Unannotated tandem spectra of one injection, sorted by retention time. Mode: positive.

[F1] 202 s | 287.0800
MZ: 97.006; 98.985; 125.001; 160.978; 162.975; 177.069; 195.879; 214.076; 217.044; 222.971; 224.968; 268.981; 275.097; 287.084
I(rel): 3; 7; 8; 9; 5; 100; 1; 1; 2; 8; 13; 2; 1; 87

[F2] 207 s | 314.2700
MZ: 182.209; 187.233; 245.216; 246.057; 254.069; 261.304; 269.172; 278.333; 279.221; 291.220; 294.211; 296.208; 297.118; 305.688
I(rel): 4; 1; 3; 2; 3; 3; 5; 14; 8; 3; 1; 100; 19; 3

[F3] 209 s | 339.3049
MZ: 265.202; 276.141; 277.046; 279.257; 294.279; 295.118; 296.366; 297.021; 298.203; 304.350; 305.215; 307.164; 321.110; 322.115
I(rel): 11; 100; 21; 11; 8; 7; 7; 5; 17; 8; 10; 12; 92; 44

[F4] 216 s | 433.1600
MZ: 215.166; 223.046; 244.925; 279.044; 319.039; 320.944; 321.994; 322.968; 335.252; 377.037; 378.137; 397.018; 415.352; 416.198
I(rel): 7; 9; 11; 36; 7; 71; 7; 21; 4; 100; 10; 5; 13; 9

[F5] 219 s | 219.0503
MZ: 105.128; 110.103; 111.129; 121.147; 140.954; 149.107; 155.063; 163.106; 177.176; 187.214; 191.064; 199.017; 201.245; 202.080
I(rel): 6; 5; 8; 8; 100; 4; 7; 26; 15; 6; 24; 2; 27; 4

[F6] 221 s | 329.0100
MZ: 170.962; 174.909; 176.964; 183.169; 187.091; 250.973; 252.966; 257.040; 268.314; 269.169; 283.123; 297.094; 298.803; 311.192
I(rel): 2; 6; 5; 2; 2; 59; 100; 3; 4; 2; 2; 4; 2; 11

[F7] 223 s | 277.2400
MZ: 135.145; 165.189; 176.122; 179.117; 183.204; 203.080; 221.227; 231.212; 241.268; 242.264; 245.108; 249.303; 259.188; 260.202
I(rel): 5; 13; 4; 3; 2; 6; 5; 5; 4; 23; 100; 11; 27; 80

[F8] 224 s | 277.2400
MZ: 135.138; 149.166; 162.118; 163.064; 164.129; 165.168; 221.129; 241.272; 242.140; 245.070; 245.913; 249.158; 259.155; 260.182
I(rel): 4; 5; 6; 6; 3; 10; 4; 5; 18; 100; 6; 14; 17; 77

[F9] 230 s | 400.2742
MZ: 255.227; 256.195; 267.086; 299.180; 300.147; 310.161; 323.192; 337.265; 339.185; 355.277; 368.257; 373.006; 382.104; 383.197
I(rel): 20; 23; 13; 45; 100; 11; 37; 26; 10; 38; 45; 10; 51; 53

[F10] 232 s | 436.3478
MZ: 258.271; 322.891; 323.893; 324.964; 326.003; 341.217; 350.884; 378.248; 391.260; 392.074; 401.284; 418.302; 419.105; 427.326
I(rel): 5; 19; 17; 48; 5; 12; 7; 5; 100; 7; 8; 32; 21; 5

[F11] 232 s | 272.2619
MZ: 98.977; 100.905; 113.046; 116.969; 124.088; 130.996; 146.981; 158.916; 168.007; 231.132; 264.750
I(rel): 9; 5; 5; 100; 6; 4; 6; 4; 5; 5; 4

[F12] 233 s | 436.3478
MZ: 322.137; 322.933; 323.993; 325.079; 349.410; 373.283; 379.082; 380.146; 391.317; 392.100; 392.959; 418.194; 419.073; 423.275
I(rel): 6; 9; 6; 5; 4; 5; 5; 15; 100; 15; 6; 28; 21; 5

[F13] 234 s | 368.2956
MZ: 198.092; 243.096; 245.059; 281.154; 305.189; 309.048; 310.195; 320.362; 323.998; 327.002; 350.070; 351.115; 354.732; 363.980
I(rel): 9; 11; 10; 11; 30; 31; 18; 15; 8; 71; 100; 88; 9; 8

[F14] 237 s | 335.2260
MZ: 128.955; 149.026; 159.127; 174.009; 242.896; 310.804; 317.262; 319.023; 323.152
I(rel): 5; 1; 1; 1; 1; 1; 100; 2; 1

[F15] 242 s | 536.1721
MZ: 149.046; 167.057; 221.087; 223.066; 225.043; 239.097; 239.179; 281.054; 290.013; 299.065; 341.022; 344.979; 359.031; 415.041
I(rel): 41; 17; 6; 10; 3; 4; 3; 36; 4; 100; 4; 18; 16; 46

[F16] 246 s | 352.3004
MZ: 138.001; 194.015; 238.139; 268.229; 289.175; 297.201; 307.286; 309.056; 324.048; 324.939; 334.173; 335.177; 338.373; 344.036
I(rel): 12; 14; 38; 23; 34; 17; 42; 19; 39; 12; 100; 65; 31; 16

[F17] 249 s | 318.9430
MZ: 107.003; 132.890; 198.059; 300.935; 318.939
I(rel): 56; 49; 53; 82; 100

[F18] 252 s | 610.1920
MZ: 149.046; 162.983; 167.057; 221.086; 239.097; 264.303; 281.055; 285.012; 299.065; 344.981; 355.073; 400.989; 415.041; 419.000
I(rel): 16; 4; 11; 18; 19; 4; 11; 25; 18; 4; 100; 12; 10; 10

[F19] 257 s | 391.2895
MZ: 113.105; 149.054; 166.981; 211.213; 261.148; 279.132; 328.077; 331.033; 335.054; 346.224; 359.274; 373.211; 374.100; 381.892
I(rel): 21; 69; 25; 3; 21; 100; 7; 4; 3; 7; 6; 35; 9; 5

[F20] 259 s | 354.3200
MZ: 103.056; 119.026; 267.080; 268.850; 282.346; 285.000; 292.263; 294.984; 309.348; 310.094; 312.195; 323.200; 337.256; 339.235
I(rel): 100; 4; 41; 15; 4; 11; 12; 5; 20; 12; 4; 6; 51; 5

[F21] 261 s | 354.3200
MZ: 103.105; 194.069; 211.058; 267.057; 268.918; 297.176; 309.266; 311.032; 318.219; 323.172; 326.262; 336.161; 337.077; 339.325
I(rel): 100; 8; 7; 44; 11; 15; 22; 17; 12; 10; 14; 57; 62; 7

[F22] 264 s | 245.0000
MZ: 121.105; 147.126; 163.106; 166.146; 171.033; 175.119; 179.229; 189.179; 203.162; 214.992; 217.270; 227.161; 228.266; 230.119
I(rel): 7; 18; 31; 12; 21; 10; 9; 21; 7; 9; 23; 100; 18; 11

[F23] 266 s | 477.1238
MZ: 295.804; 376.062; 388.186; 405.338; 414.301; 417.428; 426.280; 432.167; 432.988; 433.938; 459.108; 460.212; 461.421; 467.658
I(rel): 22; 15; 20; 26; 14; 21; 16; 16; 20; 18; 100; 87; 20; 19

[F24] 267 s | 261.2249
MZ: 121.141; 135.140; 145.131; 147.049; 149.137; 153.109; 161.195; 163.133; 173.126; 187.170; 205.107; 215.223; 243.205; 244.173
I(rel): 3; 5; 4; 7; 13; 4; 4; 20; 3; 3; 7; 4; 100; 7

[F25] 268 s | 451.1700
MZ: 147.031; 199.006; 244.972; 331.147; 366.909; 387.231; 393.377; 394.170; 395.061; 395.913; 420.963; 433.114; 434.161; 441.781
I(rel): 2; 13; 100; 1; 2; 5; 2; 3; 91; 2; 2; 11; 1; 1

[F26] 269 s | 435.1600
MZ: 98.985; 147.118; 148.121; 149.124; 224.057; 245.000; 246.003; 247.004; 281.124; 322.035; 323.037; 378.098; 379.101; 435.164
I(rel): 5; 11; 7; 3; 2; 12; 8; 14; 2; 4; 6; 6; 12; 100

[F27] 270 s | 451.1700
MZ: 147.120; 198.980; 244.954; 245.758; 331.166; 387.232; 389.085; 391.287; 395.116; 396.129; 408.308; 415.136; 433.192; 434.114
I(rel): 2; 15; 100; 2; 1; 8; 1; 1; 90; 2; 1; 1; 10; 3

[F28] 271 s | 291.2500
MZ: 121.950; 133.098; 151.125; 154.068; 191.018; 203.182; 211.077; 238.179; 245.234; 256.244; 263.238; 273.177; 274.139; 275.059
I(rel): 5; 5; 6; 5; 4; 6; 4; 7; 16; 12; 9; 39; 100; 11

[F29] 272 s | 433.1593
MZ: 98.985; 147.118; 151.017; 161.134; 163.017; 189.166; 215.146; 223.054; 226.989; 245.000; 279.117; 321.032; 377.096; 433.159
I(rel): 1; 9; 1; 1; 1; 2; 2; 3; 1; 17; 3; 7; 11; 100

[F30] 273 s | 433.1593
MZ: 147.055; 159.058; 187.066; 192.946; 215.086; 223.025; 227.049; 245.061; 271.228; 279.088; 321.007; 335.187; 377.104; 433.157
I(rel): 2; 2; 2; 2; 11; 10; 3; 14; 2; 33; 38; 6; 100; 27

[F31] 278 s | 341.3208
MZ: 241.103; 267.194; 269.173; 276.210; 278.229; 278.883; 296.177; 297.120; 300.157; 306.160; 310.089; 323.198; 324.165; 324.997
I(rel): 6; 5; 43; 7; 37; 8; 15; 9; 8; 5; 7; 100; 15; 5

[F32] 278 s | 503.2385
MZ: 108.046; 135.118; 149.038; 165.033; 217.101; 235.109; 241.063; 297.129; 315.138; 353.191; 371.203; 391.113; 447.174; 503.237
I(rel): 3; 2; 1; 3; 57; 1; 2; 3; 3; 16; 3; 1; 47; 100

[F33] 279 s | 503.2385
MZ: 217.100; 281.129; 341.093; 353.262; 371.261; 374.272; 391.197; 412.369; 447.212; 448.253; 460.315; 485.261; 486.287; 487.180
I(rel): 11; 2; 2; 11; 2; 2; 2; 2; 100; 13; 2; 8; 6; 2

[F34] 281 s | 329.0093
MZ: 98.985; 158.156; 174.994; 176.991; 252.997
I(rel): 100; 3; 16; 8; 1

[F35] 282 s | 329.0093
MZ: 158.093; 170.152; 175.015; 176.999; 187.208; 250.977; 252.911; 268.331; 293.183; 311.205; 319.698
I(rel): 1; 1; 11; 6; 1; 57; 100; 1; 2; 6; 1

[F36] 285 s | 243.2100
MZ: 121.157; 145.124; 147.123; 149.186; 159.052; 161.133; 171.199; 173.166; 175.202; 187.179; 201.170; 215.207; 225.252; 226.179
I(rel): 20; 51; 31; 22; 51; 39; 11; 100; 33; 99; 48; 53; 8; 16

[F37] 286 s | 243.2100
MZ: 95.044; 109.123; 131.066; 133.128; 135.130; 145.081; 159.152; 173.137; 187.208; 197.200; 201.119; 215.182; 225.164; 226.180
I(rel): 9; 7; 33; 19; 17; 35; 59; 100; 64; 8; 33; 49; 10; 17

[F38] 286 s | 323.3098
MZ: 95.087; 109.102; 123.118; 135.118; 137.134; 149.134; 163.150; 173.135; 177.165; 233.228; 243.213; 261.224; 278.251; 306.246
I(rel): 21; 20; 14; 14; 10; 21; 24; 14; 14; 13; 39; 100; 34; 14

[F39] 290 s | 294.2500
MZ: 231.213; 241.197; 249.224; 259.209; 277.219
I(rel): 2; 1; 7; 5; 100

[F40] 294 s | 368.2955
MZ: 140.969; 200.938; 234.139; 280.291; 291.107; 295.242; 308.218; 323.250; 324.737; 327.136; 336.262; 337.293; 350.175; 351.197
I(rel): 7; 9; 10; 13; 9; 8; 37; 36; 8; 59; 16; 15; 79; 100

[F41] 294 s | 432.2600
MZ: 91.055; 133.103; 147.118; 151.017; 161.134; 163.017; 189.166; 215.145; 223.054; 226.989; 245.000; 279.117; 321.032; 377.095
I(rel): 5; 4; 63; 6; 7; 8; 9; 11; 17; 5; 100; 11; 36; 52

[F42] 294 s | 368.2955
MZ: 231.126; 254.202; 285.133; 295.798; 296.798; 305.232; 308.183; 309.112; 321.802; 323.211; 326.873; 339.855; 350.261; 351.252
I(rel): 21; 26; 19; 39; 28; 60; 28; 22; 19; 56; 100; 38; 88; 63

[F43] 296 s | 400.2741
MZ: 198.892; 267.135; 290.326; 299.253; 300.297; 323.220; 337.265; 344.284; 353.262; 355.239; 368.193; 382.289; 383.389; 384.355
I(rel): 14; 36; 24; 40; 100; 68; 24; 11; 10; 33; 46; 55; 20; 11

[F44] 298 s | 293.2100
MZ: 149.130; 151.141; 170.207; 178.118; 209.215; 229.212; 240.248; 247.171; 251.174; 257.260; 258.314; 261.188; 275.179; 276.194
I(rel): 4; 3; 4; 6; 6; 5; 6; 3; 4; 10; 27; 6; 74; 100

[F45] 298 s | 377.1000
MZ: 91.055; 151.017; 159.082; 163.017; 181.028; 215.146; 223.054; 226.990; 245.000; 279.117; 321.032; 345.171; 359.188; 377.095
I(rel): 3; 1; 1; 2; 1; 1; 5; 1; 5; 1; 13; 3; 1; 100

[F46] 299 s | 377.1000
MZ: 158.978; 163.036; 181.101; 215.172; 223.033; 226.934; 245.033; 279.200; 321.029; 322.008; 332.295; 345.254; 358.219; 359.280
I(rel): 3; 1; 2; 7; 11; 3; 3; 24; 100; 4; 4; 13; 2; 20

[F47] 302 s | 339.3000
MZ: 151.009; 209.050; 241.140; 258.217; 261.305; 279.250; 283.157; 292.108; 293.262; 294.247; 295.290; 309.216; 321.235; 322.260
I(rel): 7; 10; 7; 6; 7; 7; 27; 7; 10; 98; 9; 8; 100; 44

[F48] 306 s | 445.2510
MZ: 108.961; 239.226; 297.160; 315.165; 335.051; 337.252; 341.084; 347.182; 382.314; 399.030; 413.186; 426.424; 427.282; 429.027
I(rel): 3; 4; 5; 4; 9; 18; 5; 3; 8; 3; 8; 11; 16; 100

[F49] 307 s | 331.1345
MZ: 83.054; 101.049; 174.949; 180.955; 226.982; 231.013; 275.012; 301.137; 313.165
I(rel): 10; 4; 69; 7; 11; 45; 100; 2; 2

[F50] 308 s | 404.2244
MZ: 123.099; 216.210; 264.222; 306.144; 317.360; 341.377; 342.266; 348.320; 359.358; 362.231; 381.174; 386.337; 387.357; 392.120
I(rel): 15; 15; 18; 15; 87; 94; 13; 20; 72; 18; 16; 87; 100; 15

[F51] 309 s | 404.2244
MZ: 88.095; 243.151; 309.020; 316.202; 317.317; 341.197; 348.151; 358.186; 359.270; 369.316; 372.264; 386.195; 387.168; 388.269
I(rel): 12; 14; 11; 18; 100; 16; 17; 13; 21; 26; 13; 35; 64; 9

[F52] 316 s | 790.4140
MZ: 183.181; 184.083; 474.033; 475.352; 584.266; 605.571; 645.719; 649.633; 685.273; 686.729; 721.481; 770.376; 772.470; 773.284
I(rel): 20; 20; 17; 100; 22; 32; 24; 24; 20; 21; 18; 33; 85; 58

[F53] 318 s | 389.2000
MZ: 175.017; 176.021; 177.022; 231.081; 232.084; 233.085; 275.067; 276.076; 277.075; 331.129; 332.137; 333.139; 355.257; 389.204
I(rel): 10; 9; 4; 2; 5; 4; 2; 4; 7; 5; 31; 100; 1; 12

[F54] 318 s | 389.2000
MZ: 331.150; 332.159; 333.104; 333.828
I(rel): 14; 71; 100; 4

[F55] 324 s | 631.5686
MZ: 175.079; 199.100; 245.279; 316.176; 370.805; 409.289; 445.399; 501.576; 540.647; 584.240; 596.140; 613.545; 614.371; 621.962
I(rel): 26; 22; 21; 53; 30; 18; 19; 26; 23; 17; 17; 100; 89; 18

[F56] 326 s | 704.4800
MZ: 175.131; 317.239; 318.203; 365.303; 389.064; 503.536; 560.494; 589.329; 606.073; 620.034; 644.145; 662.306; 669.543; 687.381
I(rel): 8; 10; 28; 6; 14; 16; 11; 8; 8; 6; 9; 8; 18; 100

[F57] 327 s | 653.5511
MZ: 320.332; 338.299; 384.280; 402.133; 455.118; 463.252; 490.375; 509.265; 597.259; 598.215; 630.724; 635.562; 636.302; 645.481
I(rel): 14; 58; 12; 12; 13; 23; 12; 57; 63; 23; 16; 93; 100; 12

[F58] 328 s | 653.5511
MZ: 182.170; 221.132; 338.265; 463.259; 573.483; 589.931; 597.221; 598.153; 608.659; 611.320; 635.492; 636.389; 637.659; 644.719
I(rel): 11; 11; 26; 31; 24; 18; 39; 14; 19; 12; 70; 100; 28; 61

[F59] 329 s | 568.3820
MZ: 182.135; 251.195; 258.083; 482.128; 505.374; 512.076; 532.475; 533.414; 537.330; 538.047; 550.304; 551.143; 556.800; 558.580
I(rel): 100; 4; 4; 22; 4; 11; 3; 6; 4; 3; 36; 9; 5; 3

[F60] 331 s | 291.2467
MZ: 151.142; 175.083; 176.958; 179.064; 193.224; 207.164; 217.175; 231.151; 245.238; 255.274; 256.157; 263.198; 273.196; 274.179
I(rel): 8; 6; 11; 7; 6; 6; 5; 8; 13; 7; 6; 15; 88; 100

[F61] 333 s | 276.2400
MZ: 121.103; 133.103; 135.118; 147.118; 149.134; 159.119; 161.134; 163.150; 175.017; 175.150; 176.021; 231.213; 241.198; 259.208
I(rel): 12; 9; 24; 17; 22; 8; 27; 10; 6; 16; 9; 8; 34; 100

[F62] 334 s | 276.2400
MZ: 135.029; 147.104; 149.063; 161.061; 163.073; 175.066; 177.070; 180.111; 194.072; 217.125; 231.190; 241.119; 258.175; 259.172
I(rel): 6; 2; 8; 9; 5; 6; 3; 2; 4; 3; 3; 36; 11; 100

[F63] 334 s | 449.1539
MZ: 127.843; 129.085; 147.119; 260.995; 267.334; 331.123; 337.027; 363.051; 393.090; 407.267; 449.154
I(rel): 1; 1; 3; 17; 1; 2; 47; 1; 100; 2; 25

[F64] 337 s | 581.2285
MZ: 107.112; 111.006; 116.969; 120.967; 164.926; 195.038; 337.028; 393.088; 434.881; 493.329; 525.187; 563.334; 572.087; 572.263
I(rel): 4; 4; 21; 4; 4; 100; 5; 11; 4; 4; 21; 5; 4; 4

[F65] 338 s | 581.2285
MZ: 194.967; 389.744; 439.287; 477.019; 496.254; 505.365; 525.244; 526.194; 536.937; 561.128; 563.277; 564.091; 571.796; 581.228
I(rel): 97; 4; 4; 2; 4; 3; 100; 12; 3; 3; 48; 4; 4; 6

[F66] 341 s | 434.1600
MZ: 215.141; 216.173; 223.026; 223.991; 244.986; 279.062; 280.084; 320.984; 322.029; 377.028; 378.085; 388.228; 389.171; 416.394
I(rel): 4; 4; 5; 3; 8; 12; 17; 19; 15; 36; 49; 16; 100; 4

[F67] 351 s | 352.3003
MZ: 101.068; 165.133; 194.130; 195.169; 196.222; 224.198; 238.231; 289.136; 294.314; 307.262; 317.290; 320.313; 334.360; 335.326
I(rel): 7; 17; 100; 38; 6; 17; 9; 21; 7; 22; 9; 11; 39; 32

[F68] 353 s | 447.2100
MZ: 297.086; 335.099; 353.164; 354.216; 391.139; 392.133; 429.367; 430.394; 431.157
I(rel): 3; 2; 61; 5; 100; 6; 3; 2; 2

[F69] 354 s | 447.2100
MZ: 297.156; 335.098; 353.185; 354.242; 387.146; 391.176; 392.155; 401.824; 429.366; 431.170
I(rel): 4; 4; 57; 4; 1; 100; 7; 1; 3; 3

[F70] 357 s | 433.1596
MZ: 159.051; 193.021; 215.150; 223.049; 245.002; 279.077; 279.719; 321.038; 335.229; 377.099; 377.702; 387.239; 388.210; 401.248
I(rel): 3; 2; 10; 10; 14; 32; 3; 39; 6; 100; 3; 12; 63; 3

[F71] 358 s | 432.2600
MZ: 98.985; 147.119; 215.147; 223.054; 245.000; 279.118; 321.032; 331.134; 341.097; 377.095; 387.198; 401.117; 411.301; 419.129
I(rel): 1; 5; 2; 1; 10; 2; 6; 81; 6; 11; 100; 5; 1; 16

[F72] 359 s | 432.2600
MZ: 215.097; 223.010; 244.982; 279.071; 321.003; 377.096; 386.283; 387.182; 388.116; 415.239
I(rel): 4; 4; 4; 10; 12; 30; 2; 100; 2; 2

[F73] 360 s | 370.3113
MZ: 167.002; 307.306; 311.080; 312.268; 324.107; 325.154; 328.105; 328.943; 334.217; 339.177; 342.245; 343.227; 352.183; 353.179
I(rel): 14; 24; 27; 20; 32; 88; 15; 20; 28; 15; 15; 19; 100; 57

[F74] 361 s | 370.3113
MZ: 147.104; 181.215; 268.193; 307.263; 314.233; 316.946; 325.283; 328.211; 329.034; 332.289; 338.289; 352.287; 353.230; 354.326
I(rel): 11; 12; 10; 15; 13; 10; 41; 30; 31; 10; 15; 100; 37; 12

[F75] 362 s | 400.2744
MZ: 267.192; 295.221; 299.181; 300.249; 313.296; 319.202; 323.076; 337.201; 355.324; 357.298; 368.207; 379.264; 382.289; 383.235
I(rel): 16; 11; 21; 51; 25; 14; 93; 13; 48; 12; 100; 8; 59; 50

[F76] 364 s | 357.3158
MZ: 111.014; 161.200; 231.159; 256.176; 270.935; 272.942; 287.008; 339.201
I(rel): 36; 36; 48; 35; 32; 39; 100; 39

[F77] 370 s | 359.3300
MZ: 172.129; 186.211; 202.066; 205.006; 231.192; 278.178; 287.206; 295.289; 296.254; 303.083; 314.234; 331.186; 341.193; 342.220
I(rel): 6; 3; 5; 3; 2; 8; 6; 3; 60; 8; 100; 2; 16; 9

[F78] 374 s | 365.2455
MZ: 208.083; 209.055; 220.102; 234.108; 265.062; 318.216; 318.908; 334.221; 347.232
I(rel): 1; 2; 7; 11; 2; 100; 5; 93; 2

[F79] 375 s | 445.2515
MZ: 283.232; 327.214; 337.264; 351.399; 359.259; 371.216; 389.244; 399.246; 410.347; 414.448; 427.190; 428.155; 429.165; 436.374
I(rel): 5; 4; 9; 10; 20; 6; 6; 10; 4; 9; 35; 18; 100; 7

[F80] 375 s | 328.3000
MZ: 92.041; 98.985; 107.120; 118.155; 154.997; 174.137; 192.148; 210.158; 286.077
I(rel): 16; 100; 15; 21; 16; 25; 41; 33; 17

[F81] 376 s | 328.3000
MZ: 175.000; 210.136; 238.142; 250.999; 251.931; 253.011; 255.018; 275.147; 283.199; 292.300; 293.250; 310.223; 311.250; 319.263
I(rel): 14; 12; 10; 56; 17; 100; 8; 8; 26; 28; 10; 63; 42; 15

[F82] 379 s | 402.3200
MZ: 270.902; 318.158; 321.259; 325.261; 326.313; 339.339; 355.064; 356.350; 357.260; 370.234; 384.285; 385.182; 388.240; 393.766
I(rel): 10; 9; 10; 18; 19; 20; 19; 20; 52; 36; 100; 91; 21; 20

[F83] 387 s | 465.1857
MZ: 259.013; 331.172; 369.234; 377.127; 387.194; 405.372; 407.376; 409.125; 420.249; 433.171; 436.243; 437.403; 447.412; 448.356
I(rel): 4; 5; 2; 3; 69; 3; 2; 44; 2; 100; 4; 1; 11; 4

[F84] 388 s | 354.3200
MZ: 103.076; 265.952; 285.013; 298.132; 316.252; 329.762; 330.927; 334.792
I(rel): 93; 6; 100; 13; 6; 6; 8; 5

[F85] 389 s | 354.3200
MZ: 103.039; 175.176; 241.037; 266.910; 272.242; 282.201; 291.319; 297.159; 298.176; 299.184; 309.212; 322.215; 336.355; 337.331
I(rel): 84; 52; 9; 100; 20; 10; 10; 13; 49; 40; 48; 20; 83; 58

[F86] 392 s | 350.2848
MZ: 195.068; 196.191; 248.125; 287.080; 290.227; 292.254; 294.131; 304.207; 305.226; 313.932; 318.278; 322.250; 332.242; 333.145
I(rel): 29; 17; 9; 10; 24; 87; 15; 16; 69; 11; 23; 9; 100; 94

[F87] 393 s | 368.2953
MZ: 184.834; 210.129; 305.269; 310.268; 311.141; 323.294; 324.321; 327.085; 332.309; 333.199; 336.240; 340.148; 350.230; 351.231
I(rel): 10; 24; 16; 27; 15; 44; 17; 68; 38; 20; 20; 13; 64; 100

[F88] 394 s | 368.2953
MZ: 210.149; 292.310; 294.360; 305.242; 322.352; 323.206; 327.098; 332.314; 333.259; 336.263; 340.318; 350.161; 351.313; 359.706
I(rel): 7; 7; 8; 14; 24; 43; 63; 37; 25; 21; 10; 44; 100; 9

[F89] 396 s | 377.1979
MZ: 270.123; 279.070; 285.296; 291.174; 301.238; 305.165; 317.224; 320.933; 322.179; 335.267; 345.163; 346.114; 359.213; 360.211
I(rel): 2; 3; 2; 1; 7; 7; 2; 18; 2; 1; 100; 5; 81; 9

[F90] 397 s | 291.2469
MZ: 95.118; 133.160; 151.087; 153.071; 161.112; 205.067; 245.252; 246.195; 249.109; 255.222; 259.020; 263.196; 273.239; 274.254
I(rel): 6; 6; 7; 8; 14; 7; 36; 7; 19; 8; 8; 15; 100; 65

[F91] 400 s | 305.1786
MZ: 159.118; 165.128; 187.113; 245.119; 245.155; 260.202; 261.150; 273.115; 273.152; 287.166; 287.202; 288.199; 288.235; 305.177
I(rel): 2; 2; 2; 9; 6; 3; 2; 5; 2; 2; 3; 100; 2; 15

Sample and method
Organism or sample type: Mus musculus
Acquired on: LTQ Orbitrap Velos
Preparation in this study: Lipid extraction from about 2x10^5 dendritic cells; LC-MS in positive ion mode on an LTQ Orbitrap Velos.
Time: 12 h
Material: dendritic cells
Treatment: West Nile virus wild type (WNV-NY)
Method: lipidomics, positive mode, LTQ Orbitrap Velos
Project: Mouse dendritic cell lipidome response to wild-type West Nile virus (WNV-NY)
